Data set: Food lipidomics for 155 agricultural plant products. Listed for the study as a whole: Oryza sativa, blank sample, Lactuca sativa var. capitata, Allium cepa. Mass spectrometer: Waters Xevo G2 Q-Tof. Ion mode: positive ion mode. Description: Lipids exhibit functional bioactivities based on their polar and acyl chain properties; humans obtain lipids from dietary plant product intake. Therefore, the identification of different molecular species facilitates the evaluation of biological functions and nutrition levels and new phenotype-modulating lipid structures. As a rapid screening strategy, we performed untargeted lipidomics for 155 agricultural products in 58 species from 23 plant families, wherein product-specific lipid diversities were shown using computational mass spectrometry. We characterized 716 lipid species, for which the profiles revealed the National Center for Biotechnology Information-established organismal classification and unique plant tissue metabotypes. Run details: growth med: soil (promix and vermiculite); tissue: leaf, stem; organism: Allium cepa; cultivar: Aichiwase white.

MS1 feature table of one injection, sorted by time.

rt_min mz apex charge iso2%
0.35 373.011 1.0e4 - -
0.35 203.056 9.3e3 - -
0.35 341.036 7.4e3 - -
0.35 251.024 3.5e3 - -
0.35 290.997 1.9e3 - -
0.35 551.016 1.7e3 - -
0.38 282.995 2.2e4 1 -
0.38 145.015 1.9e4 - -
0.38 395.030 9.6e3 - -
0.38 163.025 7.4e3 - -
0.38 205.072 6.7e3 - -
0.38 122.994 6.5e3 - -
0.38 192.981 6.4e3 - -
0.38 101.043 2.5e3 - -
0.38 305.018 2.0e3 - -
0.38 275.019 2.0e3 - -
0.38 217.048 1.7e3 - -
0.42 285.010 2.5e4 - -
0.42 323.026 2.0e4 1 -
0.42 397.044 1.7e4 1 25
0.42 194.997 8.1e3 1 13
0.42 174.971 6.3e3 1 -
0.42 287.007 4.2e3 - -
0.42 111.026 3.3e3 - -
0.42 314.966 2.7e3 - -
0.42 237.026 2.3e3 - -
0.45 325.041 2.9e4 1 17
0.45 235.029 1.6e4 - -
0.45 129.037 1.2e4 1 6
0.45 161.009 4.7e3 - -
0.45 176.987 2.3e3 - -
0.45 307.031 2.2e3 - -
0.48 316.982 9.2e3 1 19
0.51 187.134 3.1e3 - -
0.54 193.123 2.3e4 1 -
0.58 357.014 5.1e3 1 31
0.63 269.201 7.0e4 1 -
0.64 267.185 3.2e4 - -
0.65 268.193 2.4e4 - -
0.65 185.107 3.5e3 1 -
0.67 184.100 2.4e3 - -
0.67 266.998 1.7e3 1 -
0.68 225.196 5.4e3 - -
0.76 195.138 1.7e3 - -
0.77 213.185 4.7e3 - -
0.78 227.064 5.3e3 1 9
0.79 332.281 1.8e3 - -
0.80 517.015 2.1e3 - -
0.86 466.927 2.8e3 - -
0.87 324.235 3.3e3 - -
0.88 464.927 2.0e3 - -
0.89 267.001 2.5e3 - -
0.91 227.163 1.8e3 - -
0.93 452.320 2.1e4 1 5
0.95 314.269 4.9e3 1 -
0.96 435.295 4.0e3 1 -
1.04 316.284 2.8e4 1 3
1.11 551.002 2.2e3 - -
1.16 297.196 2.3e3 - -
1.23 105.001 3.1e3 - -
1.23 310.123 1.7e3 - -
1.25 161.064 2.8e3 1 -
1.25 309.119 1.0e4 1 -
1.26 149.024 6.1e3 1 -
1.26 314.269 2.6e3 - -
1.26 316.285 6.3e3 1 2
1.28 279.159 2.1e3 - -
1.48 409.273 4.2e3 1 -
1.49 318.300 2.8e4 1 3
1.49 353.268 1.9e3 - -
1.54 536.910 1.7e3 - -
1.58 520.338 8.1e3 1 -
1.58 316.285 2.6e3 - -
1.59 298.274 7.3e3 1 4
1.61 583.412 1.8e3 - -
1.64 403.232 2.2e3 1 -
1.70 409.273 2.1e3 - -
1.71 228.233 1.9e3 - -
1.76 274.159 5.5e3 - -
1.78 487.295 6.5e3 1 -
1.78 505.326 4.0e3 - -
1.78 545.349 2.8e3 - -
1.79 504.324 1.1e4 1 -
1.82 228.232 1.1e4 1 -
1.86 1012.553 2.3e3 - -
1.87 1013.560 3.1e3 - -
1.87 1013.058 5.7e3 - -
1.87 344.312 2.6e3 - -
1.87 1350.086 2.0e3 3 -
1.88 1012.809 5.1e3 2 -
1.88 344.316 4.3e3 - -
1.88 1012.563 2.5e3 - -
1.89 496.341 3.9e3 - -
1.90 330.300 1.8e3 - -
1.96 393.278 3.1e3 1 -
1.96 346.330 2.0e3 1 -
1.97 274.160 3.0e3 - -
1.97 375.265 3.5e3 - -
1.97 384.310 2.0e3 - -
1.99 353.267 2.0e3 - -
1.99 634.405 2.0e3 - -
2.03 619.433 7.0e3 1 -
2.03 618.427 6.2e3 - -
2.03 674.440 1.8e3 1 -
2.05 686.449 2.3e3 - -
2.06 324.290 2.0e3 - -
2.07 259.205 2.5e3 - -
2.09 285.222 2.3e3 - -
2.11 601.426 2.6e3 - -
2.11 358.331 1.9e3 1 -
2.15 566.381 1.6e5 1 7
2.15 383.314 4.0e3 1 -
2.16 1155.950 1.8e3 3 -
2.23 617.419 6.3e3 - -
2.23 704.487 1.8e3 1 -
2.24 599.409 9.1e3 - -
2.25 263.235 2.9e3 - -
2.26 355.283 2.1e3 1 -
2.28 315.252 4.6e4 1 2
2.28 301.238 4.0e3 - -
2.28 259.190 3.5e3 - -
2.28 1142.332 2.8e3 3 -
2.29 814.527 3.2e3 - -
2.29 241.180 3.1e3 - -
2.31 593.277 3.7e3 1 -
2.32 726.479 1.1e4 1 8
2.32 731.437 5.2e3 1 -
2.32 772.476 4.9e3 1 -
2.32 529.388 2.1e3 1 -
2.35 256.262 6.0e4 1 -
2.35 511.518 6.6e3 1 -
2.36 702.470 4.5e3 - -
2.38 660.426 3.2e3 1 -
2.41 784.476 2.0e3 - -
2.45 638.440 2.8e3 1 -
2.46 1137.002 1.6e4 3 -
2.46 790.523 2.9e3 1 -
2.50 748.477 1.3e4 1 11
2.52 270.277 1.7e3 - -
2.53 601.424 1.2e5 1 9
2.53 600.416 5.7e4 - -
2.53 583.414 3.7e4 1 11
2.53 565.404 1.2e4 1 18
2.53 678.470 4.8e3 1 -
2.55 599.410 9.4e3 - -
2.55 181.122 3.2e3 1 -
2.57 636.425 9.7e3 1 -
2.59 828.540 1.1e4 1 15
2.59 824.551 3.5e3 1 12
2.59 822.544 1.7e3 - -
2.60 823.544 1.8e3 - -
2.63 786.491 1.5e4 1 15
2.65 282.222 3.8e4 1 -
2.69 601.423 3.0e5 1 10
2.69 585.423 3.2e3 - -
2.69 491.350 2.5e3 - -
2.70 1071.894 3.5e3 1 -
2.70 1072.564 2.4e3 - -
2.70 221.153 1.7e3 - -
2.72 822.534 3.8e3 - -
2.72 733.450 1.8e3 - -
2.76 804.538 1.1e4 1 -
2.78 284.295 6.0e4 1 2
2.78 762.489 5.7e4 1 10
2.82 311.237 6.6e3 - -
2.86 491.353 2.4e3 - -
2.88 310.311 2.8e3 - -
2.93 1066.227 7.3e3 3 -
2.93 822.534 2.1e3 1 -
2.94 824.552 5.3e3 - -
2.94 776.498 5.2e3 - -
2.94 777.510 2.2e3 - -
2.96 773.516 8.7e3 1 17
2.96 611.465 8.6e3 1 12
2.96 806.538 8.6e3 1 -
2.96 808.554 7.7e3 1 10
2.96 813.507 5.4e3 - -
2.96 627.460 3.4e3 1 -
2.97 789.515 5.9e3 1 -
2.97 814.520 2.7e3 - -
2.97 609.452 2.2e3 1 -
2.97 811.501 2.7e3 - -
3.06 585.426 2.2e4 1 7
3.06 584.420 1.3e4 - -
3.12 391.283 6.3e4 1 -
3.12 149.024 1.9e4 1 -
3.12 167.034 9.1e3 1 -
3.12 279.158 8.4e3 1 -
3.12 209.082 3.6e3 1 -
3.12 798.555 2.2e3 - -
3.17 395.367 1.6e4 1 -
3.17 808.555 1.5e4 1 26
3.17 592.457 1.3e4 - -
3.17 371.315 3.7e3 - -
3.20 856.523 1.3e5 1 20
3.20 796.548 2.9e3 1 -
3.21 784.546 6.1e3 1 -
3.21 788.544 2.7e3 - -
3.23 782.501 4.1e3 - -
3.23 593.455 1.7e3 - -
3.24 312.326 3.2e4 1 -
3.24 926.584 5.8e3 1 -
3.24 850.578 1.8e3 1 -
3.26 383.371 3.5e3 - -
3.26 580.457 2.0e3 - -
3.27 601.416 2.2e3 - -
3.28 600.418 2.3e3 - -
3.29 832.509 2.1e3 - -
3.30 738.506 4.8e3 - -
3.30 772.551 2.1e3 - -
3.32 425.800 1.8e3 2 -
3.33 338.341 3.0e4 1 3
3.33 798.568 1.7e3 1 44
3.34 818.552 3.1e3 1 24
3.36 858.538 8.4e4 - -
3.36 860.544 1.8e4 - -
3.36 940.600 1.2e4 - -
3.36 808.543 2.7e3 1 -
3.36 811.573 1.9e3 - -
3.40 397.382 3.5e4 1 -
3.40 594.472 2.2e4 1 7
3.40 832.522 2.8e3 - -
3.44 551.423 3.9e5 1 10
3.44 568.426 5.8e4 - -
3.44 569.433 5.1e4 1 7
3.44 345.258 6.4e3 - -
3.44 459.362 6.3e3 - -
3.44 175.150 4.0e3 - -
3.44 429.317 3.5e3 - -
3.44 534.417 3.2e3 - -
3.44 419.315 3.0e3 - -
3.44 549.406 2.2e3 - -
3.44 135.118 2.0e3 - -
3.46 613.423 1.5e4 - -
3.46 567.421 1.3e4 - -
3.46 740.520 1.3e4 1 -
3.46 585.429 1.1e4 1 -
3.46 322.269 1.9e3 2 -
3.49 834.537 1.0e5 1 -
3.49 837.546 5.2e3 - -
3.49 785.547 2.3e3 - -
3.49 337.269 2.1e3 - -
3.52 955.617 5.9e5 1 -
3.52 833.519 8.4e3 - -
3.52 615.490 4.9e3 - -
3.52 777.540 1.9e3 - -
3.56 760.512 1.9e5 1 -
3.56 743.485 1.0e5 1 -
3.56 572.475 5.1e4 - -
3.56 1505.001 7.4e3 - -
3.60 778.538 2.4e5 1 -
3.63 762.526 1.2e5 - -
3.63 573.487 9.2e4 1 -
3.63 746.503 2.9e4 - -
3.63 1507.025 6.5e3 - -
3.63 803.561 3.1e3 - -
3.67 726.506 3.0e4 - -
3.67 568.427 2.5e4 1 -
3.67 838.558 8.3e3 - -
3.67 597.487 5.9e3 - -
3.67 790.544 5.3e3 - -
3.67 789.550 2.9e3 - -
3.70 956.630 1.7e5 1 -
3.70 551.424 7.7e4 1 10
3.70 852.559 5.8e4 1 -
3.70 700.491 2.7e4 - -
3.70 754.537 1.2e4 1 -
3.70 741.521 5.7e3 - -
3.74 1475.015 2.1e3 - -
3.74 759.537 1.7e3 - -
3.77 792.561 2.6e6 1 -
3.77 613.482 3.4e5 1 -
3.77 1568.092 1.8e5 - -
3.77 775.536 3.3e4 1 14
3.77 335.258 3.2e4 1 -
3.77 595.472 2.2e4 - -
3.77 833.590 1.6e4 - -
3.77 757.525 1.5e4 - -
3.77 337.273 8.1e3 - -
3.77 1556.083 7.1e3 - -
3.77 1489.077 4.4e3 - -
3.77 862.573 3.7e3 1 -
3.81 780.552 4.2e5 1 -
3.81 764.543 7.8e4 1 11
3.81 575.503 6.7e4 1 -
3.81 747.516 4.4e4 1 9
3.81 813.558 1.1e4 - -
3.81 1465.025 6.5e3 1 -
3.81 1529.067 4.5e3 - -
3.81 1477.039 4.2e3 1 -
3.81 685.478 3.0e3 - -
3.81 784.559 2.0e3 - -
3.81 1524.052 1.7e3 - -
3.85 932.628 6.7e5 1 -
3.85 738.519 3.9e4 1 -
3.85 549.486 3.7e4 1 -
3.85 728.521 3.6e4 1 -
3.85 721.500 1.8e4 - -
3.85 1491.038 1.5e4 1 34
3.85 702.506 1.4e4 1 -
3.85 754.541 1.2e4 - -
3.85 599.501 7.9e3 - -
3.85 711.495 6.8e3 - -
3.85 731.540 4.6e3 - -
3.85 1501.045 3.3e3 - -
3.85 839.574 3.1e3 - -
3.85 1459.024 2.6e3 - -
3.85 688.487 2.1e3 - -
3.89 958.643 1.0e5 1 20
3.89 768.558 2.2e4 1 -
3.89 743.544 5.1e3 - -
3.89 762.542 2.2e3 - -
3.89 574.484 1.7e3 - -
3.92 756.550 6.9e5 1 -
3.92 891.562 1.1e4 1 -
3.92 1467.039 5.2e3 1 -
3.92 807.576 2.0e3 - -
3.95 794.575 4.9e5 1 15
3.95 714.505 1.1e5 1 -
3.95 1538.112 2.5e4 1 49
3.95 551.502 2.5e4 1 -
3.95 1496.068 2.1e4 1 -
3.95 759.558 1.8e4 - -
3.95 1559.105 1.5e4 1 -
3.95 617.507 7.2e3 - -
3.95 777.550 7.0e3 - -
3.95 1505.079 6.6e3 1 -
3.95 1513.096 5.6e3 - -
3.95 724.519 4.5e3 - -
3.95 1508.080 2.1e3 - -
3.95 1530.083 1.9e3 - -
3.99 782.566 1.5e6 1 13
3.99 1564.124 3.8e4 1 -
3.99 1523.088 2.5e4 - -
3.99 744.550 1.8e4 1 -
3.99 1455.033 5.4e3 1 20
3.99 782.871 4.1e3 - -
3.99 1429.013 3.7e3 - -
3.99 1464.036 2.5e3 - -
4.03 741.524 1.2e5 - -
4.03 704.521 4.9e4 1 9
4.03 577.516 3.3e4 1 -
4.03 766.558 2.9e4 1 -
4.03 1469.055 2.8e4 1 49
4.03 749.531 1.5e4 1 -
4.03 1480.042 1.4e4 1 -
4.03 687.493 1.1e4 1 -
4.03 946.645 8.0e3 - -
4.03 743.532 7.0e3 - -
4.03 745.549 6.1e3 - -
4.03 1489.044 4.7e3 - -
4.03 840.617 4.5e3 - -
4.03 1444.050 4.0e3 1 -
4.07 934.645 1.1e5 - -
4.07 732.553 1.4e4 1 -
4.07 730.535 9.2e3 - -
4.07 601.514 2.1e3 - -
4.07 678.510 1.8e3 - -
4.10 808.584 2.5e4 1 -
4.10 792.567 3.1e3 - -
4.10 690.507 1.8e3 - -
4.10 1459.070 1.7e3 - -
4.14 770.576 1.2e5 1 -
4.14 1516.130 9.2e4 1 -
4.14 1519.142 1.4e4 - -
4.14 1540.128 9.0e3 1 -
4.14 592.501 8.4e3 - -
4.14 1514.113 3.6e3 1 -
4.14 1513.109 2.4e3 - -
4.17 758.568 1.9e6 1 12
4.17 1474.084 7.2e4 1 -
4.17 1477.095 9.9e3 - -
4.21 716.521 5.9e5 1 11
4.21 796.591 1.9e5 1 16
4.21 960.661 6.9e4 1 -
4.21 1432.039 6.6e4 1 -
4.21 617.513 2.7e4 1 -
4.21 1495.080 1.3e4 - -
4.21 1500.094 1.1e4 1 -
4.21 919.556 9.1e3 - -
4.21 779.561 2.8e3 - -
4.24 1542.144 1.1e4 1 36
4.24 719.525 3.9e3 - -
4.24 1459.056 2.1e3 1 -
4.28 784.583 4.0e5 1 14
4.28 742.537 3.9e4 1 -
4.28 579.531 6.6e3 - -
4.28 746.568 4.5e3 - -
4.28 1569.151 3.5e3 1 -
4.28 842.636 2.3e3 - -
4.28 707.543 2.1e3 - -
4.28 888.639 1.7e3 - -
4.32 748.585 1.2e4 - -
4.32 730.538 9.6e3 - -
4.32 704.516 1.8e3 - -
4.35 810.601 7.0e4 1 14
4.35 768.556 2.9e4 - -
4.35 734.568 1.5e4 1 11
4.35 732.551 5.4e3 - -
4.35 794.566 3.1e3 - -
